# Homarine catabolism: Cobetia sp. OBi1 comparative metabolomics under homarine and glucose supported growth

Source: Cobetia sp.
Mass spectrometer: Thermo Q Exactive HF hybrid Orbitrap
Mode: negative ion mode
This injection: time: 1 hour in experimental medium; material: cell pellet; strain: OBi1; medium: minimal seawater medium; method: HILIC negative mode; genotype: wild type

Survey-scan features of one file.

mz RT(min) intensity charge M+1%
80.011 8.01 1.0e5 - -
61.009 8.01 4.5e4 - -
286.731 8.01 3.6e4 - -
105.935 8.01 3.4e4 - -
130.086 8.01 2.8e4 - -
436.833 8.03 4.9e4 - -
120.908 8.03 3.9e4 - -
281.249 8.03 2.8e4 - -
297.153 8.03 2.8e4 - -
160.949 8.05 3.4e4 - -
212.018 8.06 6.1e4 - -
61.036 8.06 5.0e4 - -
284.733 8.06 4.3e4 - -
274.866 8.06 3.9e4 - -
88.039 8.06 3.8e4 - -
110.024 8.06 3.7e4 - -
336.327 8.06 3.4e4 - -
117.091 8.06 3.1e4 - -
91.039 8.06 3.1e4 - -
214.080 8.08 1.9e5 - -
100.984 8.08 1.9e5 - -
113.060 8.10 4.4e4 - -
219.175 8.10 2.7e4 - -
94.996 8.11 4.5e4 - -
119.034 8.11 2.8e4 - -
339.200 8.15 4.8e4 - -
101.034 8.16 3.1e4 - -
157.061 8.16 3.0e4 - -
408.839 8.18 8.1e4 - -
235.953 8.18 6.2e4 - -
288.084 8.18 5.3e4 - -
194.939 8.18 5.2e4 - -
99.044 8.18 3.0e4 - -
141.922 8.18 2.7e4 - -
173.957 8.20 6.9e4 - -
76.987 8.20 6.8e4 - -
324.003 8.20 6.5e4 - -
212.131 8.20 5.6e4 - -
179.056 8.20 3.8e4 - -
154.947 8.21 1.7e5 - -
140.985 8.21 1.3e5 - -
410.837 8.21 7.3e4 - -
264.060 8.21 5.2e4 - -
146.071 8.21 4.2e4 - -
129.018 8.21 3.0e4 - -
94.962 8.23 4.2e4 - -
227.111 8.23 4.1e4 - -
93.000 8.23 3.4e4 - -
243.075 8.23 3.3e4 - -
109.941 8.23 3.1e4 - -
139.937 8.23 2.9e4 - -
300.009 8.25 1.9e5 - -
143.034 8.25 4.9e4 - -
174.954 8.25 4.2e4 - -
134.972 8.25 3.7e4 - -
65.013 8.26 2.1e5 - -
155.082 8.26 4.6e4 - -
103.014 8.26 4.2e4 - -
190.073 8.26 3.3e4 - -
94.037 8.26 3.0e4 - -
67.029 8.28 4.7e4 - -
91.039 8.28 3.4e4 - -
261.730 8.30 6.7e4 - -
139.975 8.30 3.2e4 - -
120.019 8.30 3.1e4 - -
146.097 8.30 3.1e4 - -
259.732 8.31 2.1e5 - -
257.734 8.31 1.9e5 - -
61.017 8.31 1.4e5 - -
322.005 8.31 5.9e4 - -
212.133 8.31 5.2e4 - -
129.030 8.31 3.6e4 - -
434.835 8.31 3.2e4 - -
138.874 8.33 1.8e5 - -
255.736 8.33 6.4e4 - -
68.024 8.33 5.5e4 - -
127.896 8.33 5.1e4 - -
93.018 8.33 4.1e4 - -
194.905 8.35 1.1e5 - -
346.872 8.35 8.4e4 - -
348.870 8.35 6.2e4 - -
280.052 8.35 3.3e4 - -
211.786 8.36 1.3e5 - -
176.817 8.36 1.3e5 - -
157.051 8.36 1.1e5 - -
167.836 8.36 1.1e5 - -
93.019 8.36 4.9e4 - -
189.077 8.36 4.6e4 - -
144.056 8.36 4.4e4 - -
123.019 8.36 3.9e4 - -
157.007 8.36 3.6e4 - -
159.011 8.36 3.4e4 - -
138.030 8.36 3.1e4 - -
112.039 8.36 3.0e4 - -
140.071 8.36 2.9e4 - -
136.877 8.38 1.6e5 - -
125.899 8.38 1.1e5 - -
140.872 8.39 7.6e4 - -
136.012 8.39 7.4e4 - -
146.071 8.39 5.5e4 - -
